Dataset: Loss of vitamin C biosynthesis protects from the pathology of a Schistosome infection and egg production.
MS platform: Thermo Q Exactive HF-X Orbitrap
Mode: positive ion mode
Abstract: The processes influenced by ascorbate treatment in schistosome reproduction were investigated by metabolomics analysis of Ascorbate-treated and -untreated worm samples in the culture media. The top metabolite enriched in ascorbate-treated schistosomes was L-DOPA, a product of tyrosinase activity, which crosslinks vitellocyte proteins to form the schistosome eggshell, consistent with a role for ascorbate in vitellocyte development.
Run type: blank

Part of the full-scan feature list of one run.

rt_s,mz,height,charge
824,122.084,9.8e4,-
824,122.106,8.6e4,-
824,496.302,5.9e4,-
824,354.284,5.5e4,-
824,147.076,5.3e4,-
824,190.049,5.1e4,-
824,159.076,4.5e4,-
824,252.048,4.4e4,-
824,560.326,3.9e4,-
824,328.211,3.7e4,-
824,377.933,3.5e4,-
824,112.039,3.4e4,-
824,187.107,3.3e4,-
825,212.099,1.6e5,-
825,129.065,9.2e4,-
825,210.997,6.1e4,-
825,420.317,5.4e4,-
825,406.850,5.1e4,-
825,122.085,5.0e4,-
825,296.925,4.8e4,-
825,242.174,4.8e4,-
825,250.037,4.3e4,-
825,94.065,4.2e4,-
825,172.096,4.0e4,-
825,391.876,3.6e4,-
825,199.107,3.6e4,-
825,552.833,3.4e4,-
826,257.932,3.1e5,-
826,262.887,7.4e4,-
826,240.995,3.5e4,-
826,271.226,3.4e4,-
828,124.087,2.1e5,-
828,281.967,1.9e5,-
828,142.097,4.6e4,-
829,584.355,6.1e4,-
829,316.954,4.0e4,-
829,161.092,4.0e4,-
829,441.320,3.9e4,-
829,516.300,3.7e4,-
830,212.100,1.1e5,-
